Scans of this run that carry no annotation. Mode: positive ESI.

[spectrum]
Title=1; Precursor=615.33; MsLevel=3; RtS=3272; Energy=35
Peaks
Ion at 237.2786, int. 100
Ion at 555.7104, int. 79
Ion at 579.6982, int. 65
Ion at 597.3795, int. 61

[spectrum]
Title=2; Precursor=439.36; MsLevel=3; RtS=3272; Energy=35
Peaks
Ion at 381.4499, int. 100
Ion at 393.4105, int. 89
Ion at 285.3746, int. 34

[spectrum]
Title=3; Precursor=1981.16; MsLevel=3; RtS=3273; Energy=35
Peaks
Ion at 1922.4333, int. 100
Ion at 1927.8809, int. 88
Ion at 1972.9937, int. 76
Ion at 1861.9131, int. 69
Ion at 1847.7405, int. 68
Ion at 1932.5330, int. 53
Ion at 1840.9092, int. 47
Ion at 1954.1753, int. 43
Ion at 1962.7090, int. 42
Ion at 1977.5493, int. 35

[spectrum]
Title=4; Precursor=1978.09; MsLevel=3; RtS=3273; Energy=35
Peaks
Ion at 1953.9146, int. 100
Ion at 1936.0295, int. 56
Ion at 1967.2554, int. 22
Ion at 1839.4221, int. 15
Ion at 1945.6724, int. 14
Ion at 1928.5244, int. 14
Ion at 1925.0042, int. 13
Ion at 1888.5437, int. 12
Ion at 1955.7063, int. 11
Ion at 1973.9851, int. 10

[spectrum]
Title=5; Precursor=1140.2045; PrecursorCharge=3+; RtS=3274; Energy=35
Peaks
Ion at 1924.0717, int. 100
Ion at 1978.9557, int. 43
Ion at 1994.3925, int. 26
Ion at 1983.0262, int. 24
Ion at 1957.9132, int. 21
Ion at 1984.7732, int. 18
Ion at 1883.8409, int. 17
Ion at 1454.5961, int. 17
Ion at 926.6125, int. 14
Ion at 1995.2716, int. 14

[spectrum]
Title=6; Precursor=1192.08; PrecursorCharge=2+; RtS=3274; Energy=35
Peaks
Ion at 1973.7321, int. 100
Ion at 1941.5236, int. 11
Ion at 1983.9928, int. 10
Ion at 1970.9977, int. 7
Ion at 1993.7347, int. 6
Ion at 1980.9542, int. 6
Ion at 1994.5482, int. 5
Ion at 1934.6061, int. 5
Ion at 1979.1840, int. 4
Ion at 1982.3346, int. 4

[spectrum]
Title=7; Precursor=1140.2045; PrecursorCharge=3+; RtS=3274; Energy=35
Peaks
Ion at 1910.1892, int. 100
Ion at 1980.6643, int. 50
Ion at 1974.7457, int. 44
Ion at 1940.9374, int. 41
Ion at 1996.1467, int. 37
Ion at 1955.3444, int. 24
Ion at 1994.3219, int. 22
Ion at 1984.6044, int. 20
Ion at 1930.4999, int. 16
Ion at 1961.0060, int. 13

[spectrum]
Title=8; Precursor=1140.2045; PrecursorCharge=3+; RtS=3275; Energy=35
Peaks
Ion at 1983.3123, int. 100
Ion at 1987.9568, int. 24
Ion at 1894.9532, int. 18
Ion at 1998.7888, int. 11
Ion at 1945.5325, int. 11
Ion at 1454.5883, int. 8
Ion at 926.9479, int. 7
Ion at 981.4208, int. 6
Ion at 1261.9312, int. 6
Ion at 1109.4500, int. 6

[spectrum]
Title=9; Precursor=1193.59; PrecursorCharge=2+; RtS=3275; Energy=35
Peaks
Ion at 1886.6599, int. 100
Ion at 1965.1483, int. 96
Ion at 1977.4506, int. 69
Ion at 1995.7850, int. 51
Ion at 1980.2225, int. 43
Ion at 1888.3448, int. 37
Ion at 1972.2655, int. 29
Ion at 1986.0709, int. 24
Ion at 1979.5814, int. 16
Ion at 1999.5619, int. 16

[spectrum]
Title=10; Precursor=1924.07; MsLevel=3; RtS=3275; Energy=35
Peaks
Ion at 1828.7363, int. 100
Ion at 1789.5996, int. 81
Ion at 1893.7244, int. 33
Ion at 1808.9155, int. 27
Ion at 1861.1472, int. 20
Ion at 1790.6357, int. 14
Ion at 1866.6870, int. 7
Ion at 1793.3914, int. 6
Ion at 1780.6521, int. 6
Ion at 1756.7500, int. 5

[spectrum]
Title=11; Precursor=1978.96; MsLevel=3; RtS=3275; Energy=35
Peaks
Ion at 1973.6902, int. 100
Ion at 1948.9304, int. 72
Ion at 1928.5920, int. 61
Ion at 1974.7693, int. 48
Ion at 1927.2019, int. 41
Ion at 1913.7778, int. 36
Ion at 1898.7612, int. 32
Ion at 1885.4856, int. 25
Ion at 1922.3953, int. 25
Ion at 1948.1199, int. 24

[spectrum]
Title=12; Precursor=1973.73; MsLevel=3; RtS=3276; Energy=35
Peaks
Ion at 1933.1328, int. 100
Ion at 1966.3425, int. 27
Ion at 1969.1436, int. 16
Ion at 1867.3611, int. 16
Ion at 1928.5129, int. 16
Ion at 1967.3103, int. 15
Ion at 1963.8755, int. 12
Ion at 1854.3481, int. 11
Ion at 1925.2415, int. 11
Ion at 1959.8667, int. 10

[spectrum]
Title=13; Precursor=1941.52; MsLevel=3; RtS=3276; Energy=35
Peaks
Ion at 1847.1487, int. 100
Ion at 1902.2581, int. 95
Ion at 1768.0283, int. 66
Ion at 1927.2483, int. 49
Ion at 1887.9666, int. 42
Ion at 1851.6199, int. 39
Ion at 1926.5945, int. 37
Ion at 1915.0232, int. 32
Ion at 1929.4956, int. 31
Ion at 1935.8770, int. 29

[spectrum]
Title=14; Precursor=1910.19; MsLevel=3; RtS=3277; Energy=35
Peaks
Ion at 1901.1038, int. 100
Ion at 1896.0015, int. 85
Ion at 1846.1250, int. 54
Ion at 1902.7952, int. 27
Ion at 1762.6748, int. 20
Ion at 1837.6436, int. 19
Ion at 1802.8630, int. 15
Ion at 1821.2278, int. 15
Ion at 1793.5984, int. 14
Ion at 1869.4365, int. 14

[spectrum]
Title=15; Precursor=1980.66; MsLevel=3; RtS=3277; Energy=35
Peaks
Ion at 1910.4080, int. 100
Ion at 1973.2947, int. 45
Ion at 1957.1697, int. 44
Ion at 1955.4729, int. 40
Ion at 1967.1731, int. 20
Ion at 1940.2380, int. 16
Ion at 1839.7825, int. 16
Ion at 1920.5535, int. 14
Ion at 1976.9619, int. 11
Ion at 1978.0151, int. 11

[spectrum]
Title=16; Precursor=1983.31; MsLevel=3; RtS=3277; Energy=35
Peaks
Ion at 1970.5771, int. 100
Ion at 1947.7253, int. 21
Ion at 1978.3245, int. 17
Ion at 1924.7964, int. 15
Ion at 1877.7383, int. 13
Ion at 1976.2244, int. 13
Ion at 1954.5798, int. 12
Ion at 1936.7791, int. 10
Ion at 1904.2393, int. 9
Ion at 1826.5237, int. 8

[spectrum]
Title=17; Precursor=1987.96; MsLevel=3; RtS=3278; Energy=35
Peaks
Ion at 1932.1990, int. 100
Ion at 1918.5120, int. 99
Ion at 1867.5500, int. 48
Ion at 1957.1680, int. 35
Ion at 1942.0032, int. 31
Ion at 1971.6365, int. 30
Ion at 1905.8752, int. 29
Ion at 1896.6301, int. 26
Ion at 1982.2639, int. 19
Ion at 1983.7522, int. 17

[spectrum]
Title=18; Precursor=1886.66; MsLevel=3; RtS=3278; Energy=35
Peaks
Ion at 1865.1884, int. 100
Ion at 1828.5638, int. 58
Ion at 1855.2560, int. 16
Ion at 1820.5719, int. 14
Ion at 1862.4998, int. 7
Ion at 1882.5139, int. 6
Ion at 1758.9358, int. 5
Ion at 1739.4188, int. 3
Ion at 1873.7415, int. 2
Ion at 1730.0995, int. 2

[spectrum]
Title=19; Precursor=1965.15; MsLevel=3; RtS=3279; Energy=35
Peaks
Ion at 1932.1396, int. 100
Ion at 1923.0383, int. 99
Ion at 1916.4446, int. 63
Ion at 1942.0652, int. 55
Ion at 1947.6050, int. 42
Ion at 1900.1536, int. 40
Ion at 1929.9658, int. 27
Ion at 1937.3469, int. 26
Ion at 1934.5137, int. 24
Ion at 1897.6692, int. 23

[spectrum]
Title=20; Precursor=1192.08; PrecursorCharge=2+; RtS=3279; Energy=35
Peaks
Ion at 1977.5370, int. 100
Ion at 1972.2346, int. 64
Ion at 1888.6056, int. 33
Ion at 1980.9457, int. 26
Ion at 1911.8357, int. 12
Ion at 1730.3932, int. 9
Ion at 1991.2760, int. 7
Ion at 1973.0798, int. 6
Ion at 1965.0480, int. 5
Ion at 1982.6829, int. 5

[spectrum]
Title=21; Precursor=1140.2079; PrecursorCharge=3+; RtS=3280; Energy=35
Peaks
Ion at 1957.3995, int. 100
Ion at 1992.4047, int. 99
Ion at 1978.0988, int. 63
Ion at 1454.5608, int. 46
Ion at 926.4619, int. 41
Ion at 1085.5114, int. 40
Ion at 1925.5144, int. 38
Ion at 1261.8923, int. 36
Ion at 981.4895, int. 33
Ion at 1567.6642, int. 27

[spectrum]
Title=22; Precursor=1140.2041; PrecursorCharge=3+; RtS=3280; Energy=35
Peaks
Ion at 1959.6444, int. 100
Ion at 1922.4720, int. 94
Ion at 1967.9315, int. 72
Ion at 1980.8151, int. 65
Ion at 1960.8176, int. 56
Ion at 1997.2526, int. 45
Ion at 1973.6750, int. 40
Ion at 1938.2034, int. 37
Ion at 1981.8229, int. 29
Ion at 1779.0271, int. 25

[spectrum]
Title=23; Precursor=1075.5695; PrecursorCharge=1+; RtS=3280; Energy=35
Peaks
Ion at 1032.6639, int. 100
Ion at 1057.6342, int. 76
Ion at 725.1511, int. 56
Ion at 815.4823, int. 39
Ion at 664.4962, int. 37
Ion at 309.7477, int. 34
Ion at 780.2753, int. 34
Ion at 687.8973, int. 30
Ion at 909.5663, int. 24
Ion at 832.8813, int. 19

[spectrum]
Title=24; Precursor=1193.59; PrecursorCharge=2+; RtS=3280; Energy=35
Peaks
Ion at 1982.0217, int. 100
Ion at 1985.2242, int. 83
Ion at 1991.2811, int. 80
Ion at 1979.0399, int. 54
Ion at 1922.0470, int. 32
Ion at 1983.0560, int. 26
Ion at 1994.9391, int. 24
Ion at 439.4269, int. 21
Ion at 1999.2157, int. 20
Ion at 1875.6428, int. 20

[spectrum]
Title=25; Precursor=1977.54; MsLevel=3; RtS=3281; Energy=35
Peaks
Ion at 1877.1956, int. 100
Ion at 1953.6655, int. 38
Ion at 1946.5217, int. 35
Ion at 1974.2578, int. 27
Ion at 1728.3911, int. 20
Ion at 1925.5432, int. 20
Ion at 1934.1194, int. 19
Ion at 1833.6587, int. 18
Ion at 1912.4519, int. 17
Ion at 1948.9475, int. 17

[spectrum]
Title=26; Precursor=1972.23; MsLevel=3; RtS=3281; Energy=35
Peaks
Ion at 1938.4209, int. 100
Ion at 1895.2322, int. 34
Ion at 1883.7910, int. 28
Ion at 1949.5520, int. 16
Ion at 1885.5020, int. 12
Ion at 1902.0698, int. 11
Ion at 1967.3967, int. 10
Ion at 1909.1370, int. 10
Ion at 1921.6545, int. 9
Ion at 1942.8181, int. 9

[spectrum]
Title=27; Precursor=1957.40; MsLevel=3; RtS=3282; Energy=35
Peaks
Ion at 1895.1565, int. 100
Ion at 1943.6663, int. 38
Ion at 1925.0059, int. 34
Ion at 1954.3167, int. 19
Ion at 1916.4128, int. 19
Ion at 1935.4631, int. 19
Ion at 1948.3176, int. 15
Ion at 1907.6785, int. 15
Ion at 1950.9001, int. 15
Ion at 1951.8372, int. 10

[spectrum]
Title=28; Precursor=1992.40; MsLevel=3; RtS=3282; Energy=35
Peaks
Ion at 1963.7561, int. 100
Ion at 1990.3391, int. 29
Ion at 1978.4158, int. 26
Ion at 1938.6536, int. 22
Ion at 1928.3350, int. 20
Ion at 1821.8123, int. 14
Ion at 1980.8499, int. 12
Ion at 1976.2502, int. 10
Ion at 1979.9214, int. 10
Ion at 1856.1187, int. 9

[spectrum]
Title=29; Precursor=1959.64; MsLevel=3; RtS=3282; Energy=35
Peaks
Ion at 1933.1965, int. 100
Ion at 1949.3215, int. 92
Ion at 1835.2654, int. 60
Ion at 1838.2834, int. 58
Ion at 1938.4854, int. 52
Ion at 1908.7295, int. 41
Ion at 1843.4585, int. 41
Ion at 1819.1060, int. 33
Ion at 1954.6897, int. 28
Ion at 1931.0564, int. 22

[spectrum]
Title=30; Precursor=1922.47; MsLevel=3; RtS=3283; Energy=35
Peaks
Ion at 1907.6541, int. 100
Ion at 1865.9199, int. 61
Ion at 1911.6025, int. 59
Ion at 1917.0164, int. 48
Ion at 1898.3997, int. 41
Ion at 1895.8242, int. 26
Ion at 1918.2522, int. 21
Ion at 1784.4897, int. 15
Ion at 1782.4961, int. 14
Ion at 1873.0103, int. 11

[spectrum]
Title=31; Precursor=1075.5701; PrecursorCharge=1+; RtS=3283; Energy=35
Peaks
Ion at 1057.8005, int. 100
Ion at 730.2936, int. 86
Ion at 1047.1399, int. 80
Ion at 953.2560, int. 79
Ion at 962.5468, int. 72
Ion at 895.5792, int. 71
Ion at 1014.8434, int. 70
Ion at 961.0200, int. 65
Ion at 944.4805, int. 63
Ion at 812.5270, int. 55

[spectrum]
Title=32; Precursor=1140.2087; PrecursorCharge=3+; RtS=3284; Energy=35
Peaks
Ion at 1984.2750, int. 100
Ion at 1991.0438, int. 32
Ion at 1978.5393, int. 16
Ion at 1989.6090, int. 12
Ion at 1941.7542, int. 8
Ion at 1955.6056, int. 8
Ion at 1775.6228, int. 6
Ion at 1454.6317, int. 6
Ion at 1995.1936, int. 6
Ion at 1950.8529, int. 6

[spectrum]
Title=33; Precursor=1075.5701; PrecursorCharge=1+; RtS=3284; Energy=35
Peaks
Ion at 944.5316, int. 100
Ion at 962.9963, int. 90
Ion at 1058.6208, int. 89
Ion at 997.4191, int. 87
Ion at 1038.2888, int. 80
Ion at 895.3822, int. 75
Ion at 924.3436, int. 68
Ion at 988.4913, int. 68
Ion at 839.9044, int. 62
Ion at 718.6249, int. 57

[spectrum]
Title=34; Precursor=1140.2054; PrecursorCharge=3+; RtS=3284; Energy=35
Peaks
Ion at 1988.6581, int. 100
Ion at 1910.0154, int. 89
Ion at 1923.0677, int. 58
Ion at 1971.7792, int. 29
Ion at 1938.1057, int. 24
Ion at 1454.6509, int. 24
Ion at 926.3226, int. 18
Ion at 1261.7625, int. 18
Ion at 981.3542, int. 15
Ion at 1583.3422, int. 14

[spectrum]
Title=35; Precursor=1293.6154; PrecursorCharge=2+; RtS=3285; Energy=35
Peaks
Ion at 1994.7585, int. 100
Ion at 1931.3069, int. 63
Ion at 1981.0634, int. 33
Ion at 1996.3456, int. 19
Ion at 1962.3173, int. 13
Ion at 1975.9192, int. 12
Ion at 1992.6837, int. 12
Ion at 1842.3068, int. 12
Ion at 1922.0453, int. 9
Ion at 1985.2532, int. 8

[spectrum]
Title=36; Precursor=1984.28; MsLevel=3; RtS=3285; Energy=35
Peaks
Ion at 1922.5623, int. 100
Ion at 1973.4104, int. 85
Ion at 1978.0151, int. 62
Ion at 1971.3159, int. 45
Ion at 1915.3943, int. 41
Ion at 1856.4712, int. 37
Ion at 1863.6187, int. 33
Ion at 1944.1123, int. 32
Ion at 1929.3125, int. 30
Ion at 1979.3374, int. 29

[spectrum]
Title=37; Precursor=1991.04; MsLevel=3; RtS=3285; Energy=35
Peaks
Ion at 1974.3848, int. 100
Ion at 1946.2998, int. 84
Ion at 1900.4143, int. 47
Ion at 1961.2886, int. 33
Ion at 1915.1804, int. 22
Ion at 1922.5220, int. 19
Ion at 1977.8521, int. 18
Ion at 1967.8174, int. 12
Ion at 1934.5803, int. 11
Ion at 1916.3030, int. 10

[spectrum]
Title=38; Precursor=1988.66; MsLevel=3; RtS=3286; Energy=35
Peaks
Ion at 1943.8926, int. 100
Ion at 1881.6628, int. 77
Ion at 1932.1599, int. 40
Ion at 1982.2483, int. 35
Ion at 1959.3958, int. 29
Ion at 1971.2166, int. 26
Ion at 1978.5464, int. 25
Ion at 1974.5676, int. 24
Ion at 1945.1458, int. 16
Ion at 1973.2019, int. 14

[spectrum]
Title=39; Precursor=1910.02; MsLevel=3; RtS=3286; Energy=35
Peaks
Ion at 1867.5901, int. 100
Ion at 1818.9304, int. 70
Ion at 1838.5417, int. 51
Ion at 1823.8357, int. 50
Ion at 1424.0405, int. 30
Ion at 1883.9041, int. 24
Ion at 1887.8281, int. 21
Ion at 1830.7385, int. 17
Ion at 1596.3833, int. 16
Ion at 1824.7031, int. 14

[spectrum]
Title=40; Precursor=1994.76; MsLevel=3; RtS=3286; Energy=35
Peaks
Ion at 1970.7522, int. 100
Ion at 1989.2017, int. 79
Ion at 1946.4031, int. 70
Ion at 1985.6689, int. 50
Ion at 1952.2019, int. 35
Ion at 1940.4231, int. 32
Ion at 1894.5977, int. 32
Ion at 1969.9866, int. 29
Ion at 1990.2107, int. 29
Ion at 1892.0129, int. 25

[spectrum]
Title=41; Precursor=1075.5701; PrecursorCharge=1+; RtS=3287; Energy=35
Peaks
Ion at 1057.6317, int. 100
Ion at 944.6709, int. 80
Ion at 1056.8813, int. 52
Ion at 1018.2263, int. 51
Ion at 943.5852, int. 41
Ion at 812.7518, int. 38
Ion at 963.4550, int. 34
Ion at 985.1252, int. 34
Ion at 1049.3210, int. 32
Ion at 960.5067, int. 31

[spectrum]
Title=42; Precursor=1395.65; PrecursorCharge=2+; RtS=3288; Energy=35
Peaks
Ion at 1958.5687, int. 100
Ion at 1965.0031, int. 62
Ion at 1963.4177, int. 58
Ion at 1974.7888, int. 41
Ion at 1979.3871, int. 35
Ion at 1989.2936, int. 29
Ion at 1941.0392, int. 20
Ion at 1990.3337, int. 17
Ion at 1988.4010, int. 15
Ion at 1962.6910, int. 14

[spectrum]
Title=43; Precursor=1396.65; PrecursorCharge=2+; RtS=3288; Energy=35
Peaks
Ion at 1951.6248, int. 100
Ion at 1967.4808, int. 86
Ion at 1994.4266, int. 81
Ion at 1956.8888, int. 77
Ion at 1977.4260, int. 73
Ion at 1780.7532, int. 68
Ion at 1904.2284, int. 61
Ion at 1857.7130, int. 52
Ion at 1983.0437, int. 45
Ion at 1933.4852, int. 41

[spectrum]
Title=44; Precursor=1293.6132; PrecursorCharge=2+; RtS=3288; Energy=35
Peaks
Ion at 1978.2947, int. 100
Ion at 1989.0858, int. 97
Ion at 1944.8866, int. 53
Ion at 1891.7395, int. 31
Ion at 1965.2094, int. 30
Ion at 1936.9729, int. 28
Ion at 1971.0027, int. 21
Ion at 1884.8348, int. 14
Ion at 1978.9769, int. 10
Ion at 1916.8723, int. 10

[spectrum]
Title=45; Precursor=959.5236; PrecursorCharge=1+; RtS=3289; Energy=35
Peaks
Ion at 837.7867, int. 100
Ion at 810.5003, int. 64
Ion at 943.9854, int. 46
Ion at 942.5003, int. 42
Ion at 924.6854, int. 41
Ion at 727.8213, int. 31
Ion at 778.3882, int. 30
Ion at 593.4047, int. 27
Ion at 457.4731, int. 22
Ion at 931.5413, int. 21

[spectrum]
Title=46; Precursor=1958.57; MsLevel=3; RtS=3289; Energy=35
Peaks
Ion at 1945.0881, int. 100
Ion at 1955.7112, int. 76
Ion at 1942.9158, int. 74
Ion at 1920.6355, int. 47
Ion at 1949.1816, int. 46
Ion at 1954.9111, int. 39
Ion at 1893.1052, int. 34
Ion at 1858.0598, int. 23
Ion at 1747.9038, int. 22
Ion at 1835.6174, int. 19

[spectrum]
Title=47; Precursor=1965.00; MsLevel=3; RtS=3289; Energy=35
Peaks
Ion at 1949.0422, int. 100
Ion at 1955.1350, int. 33
Ion at 1948.2661, int. 15
Ion at 1956.0481, int. 13
Ion at 1952.4709, int. 9
Ion at 1959.2024, int. 4
Ion at 1910.6533, int. 4
Ion at 1934.7671, int. 3
Ion at 1930.3616, int. 1
Ion at 1926.9292, int. 1

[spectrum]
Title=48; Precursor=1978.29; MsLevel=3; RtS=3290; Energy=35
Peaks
Ion at 1941.1614, int. 100
Ion at 1944.7927, int. 41
Ion at 1946.4548, int. 24
Ion at 1866.1311, int. 20
Ion at 1966.8079, int. 17
Ion at 1950.5886, int. 13
Ion at 1893.7712, int. 12
Ion at 1970.7747, int. 12
Ion at 1973.8772, int. 12
Ion at 1806.3459, int. 10

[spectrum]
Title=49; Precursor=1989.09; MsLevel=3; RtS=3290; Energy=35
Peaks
Ion at 1981.3477, int. 100
Ion at 1973.5225, int. 99
Ion at 1897.7061, int. 46
Ion at 1978.0046, int. 37
Ion at 1929.9622, int. 27
Ion at 1985.7141, int. 22
Ion at 1871.4097, int. 17
Ion at 1944.1382, int. 16
Ion at 1863.9695, int. 15
Ion at 1851.6882, int. 14

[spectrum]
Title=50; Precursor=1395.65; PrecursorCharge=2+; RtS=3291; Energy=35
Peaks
Ion at 1977.6907, int. 100
Ion at 1974.4667, int. 64
Ion at 1947.7924, int. 56
Ion at 1929.8318, int. 52
Ion at 1912.1862, int. 27
Ion at 1976.9523, int. 25
Ion at 1967.9232, int. 20
Ion at 1898.6165, int. 15
Ion at 1983.1810, int. 15
Ion at 1925.8361, int. 14

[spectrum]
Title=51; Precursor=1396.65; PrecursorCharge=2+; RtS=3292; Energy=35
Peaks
Ion at 1969.7340, int. 100
Ion at 1925.8539, int. 58
Ion at 1957.6332, int. 58
Ion at 1922.5704, int. 45
Ion at 1988.5759, int. 35
Ion at 1883.4871, int. 30
Ion at 1955.5916, int. 27
Ion at 1961.1793, int. 24
Ion at 1987.0956, int. 18
Ion at 1912.5618, int. 16

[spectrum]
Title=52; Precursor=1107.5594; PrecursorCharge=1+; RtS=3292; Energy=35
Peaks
Ion at 1049.2849, int. 100
Ion at 907.5770, int. 25
Ion at 1033.4326, int. 25
Ion at 1040.8562, int. 22
Ion at 877.7227, int. 19
Ion at 667.5928, int. 16
Ion at 854.3340, int. 13
Ion at 468.0963, int. 10
Ion at 919.3759, int. 9
Ion at 646.5168, int. 8

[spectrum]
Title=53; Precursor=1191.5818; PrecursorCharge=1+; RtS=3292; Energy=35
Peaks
Ion at 848.0759, int. 100
Ion at 1105.9395, int. 97
Ion at 1046.3140, int. 77
Ion at 734.3024, int. 54
Ion at 1147.4326, int. 48
Ion at 866.3942, int. 38
Ion at 831.4490, int. 33
Ion at 1118.7722, int. 30
Ion at 874.4635, int. 27
Ion at 980.6400, int. 24

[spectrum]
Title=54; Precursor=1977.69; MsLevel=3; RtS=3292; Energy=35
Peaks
Ion at 1907.9382, int. 100
Ion at 1803.9165, int. 35
Ion at 1935.0623, int. 32
Ion at 1975.5278, int. 28
Ion at 1964.3640, int. 28
Ion at 1857.3948, int. 24
Ion at 1899.4905, int. 16
Ion at 1968.6631, int. 16
Ion at 1926.9260, int. 16
Ion at 1955.5862, int. 15

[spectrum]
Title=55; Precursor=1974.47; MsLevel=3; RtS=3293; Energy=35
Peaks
Ion at 1954.5708, int. 100
Ion at 1969.3728, int. 67
Ion at 1887.5337, int. 39
Ion at 1957.1848, int. 35
Ion at 1846.0847, int. 25
Ion at 1812.5100, int. 23
Ion at 1910.1592, int. 23
Ion at 1936.2581, int. 23
Ion at 1919.1733, int. 21
Ion at 1918.3679, int. 19

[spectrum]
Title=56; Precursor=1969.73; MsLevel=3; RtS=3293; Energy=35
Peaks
Ion at 1946.8547, int. 100
Ion at 1965.0725, int. 49
Ion at 1941.5330, int. 36
Ion at 1873.8301, int. 32
Ion at 1961.8105, int. 31
Ion at 1948.0977, int. 29
Ion at 1887.5806, int. 26
Ion at 1963.3198, int. 24
Ion at 1933.0703, int. 16
Ion at 1837.7034, int. 15

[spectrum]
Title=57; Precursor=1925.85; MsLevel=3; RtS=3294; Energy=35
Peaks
Ion at 1894.7700, int. 100
Ion at 1921.7378, int. 59
Ion at 1844.6753, int. 40
Ion at 1911.8555, int. 30
Ion at 1904.2385, int. 21
Ion at 1905.4163, int. 20
Ion at 1750.3198, int. 14
Ion at 1906.4319, int. 13
Ion at 1810.0349, int. 13
Ion at 1830.8381, int. 9

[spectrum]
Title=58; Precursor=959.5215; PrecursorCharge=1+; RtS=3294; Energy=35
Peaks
Ion at 742.4564, int. 100
Ion at 587.5238, int. 99
Ion at 813.4992, int. 98
Ion at 941.7396, int. 84
Ion at 812.6251, int. 72
Ion at 696.4592, int. 71
Ion at 884.3246, int. 63
Ion at 552.4594, int. 60
Ion at 760.9247, int. 54
Ion at 709.2758, int. 52

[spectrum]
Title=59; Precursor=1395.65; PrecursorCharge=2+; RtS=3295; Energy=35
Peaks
Ion at 1987.9052, int. 100
Ion at 1926.1824, int. 99
Ion at 1990.9391, int. 94
Ion at 1945.9166, int. 54
Ion at 1975.8362, int. 50
Ion at 1935.3373, int. 40
Ion at 1967.1409, int. 39
Ion at 1982.8385, int. 33
Ion at 1989.1378, int. 32
Ion at 1868.8739, int. 18

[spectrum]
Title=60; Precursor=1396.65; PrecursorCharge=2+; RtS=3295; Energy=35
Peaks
Ion at 1962.3043, int. 100
Ion at 1978.2048, int. 77
Ion at 1998.1815, int. 65
Ion at 1971.8524, int. 65
Ion at 1995.6776, int. 46
Ion at 1942.7247, int. 40
Ion at 1993.5413, int. 30
Ion at 1875.6599, int. 29
Ion at 1964.3802, int. 25
Ion at 1946.5443, int. 19

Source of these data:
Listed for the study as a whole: food metagenome, blank sample
Instrument: LTQ-FT (Thermo Fisher Scientific)
Sample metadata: organism: food metagenome; food: Natto
Study: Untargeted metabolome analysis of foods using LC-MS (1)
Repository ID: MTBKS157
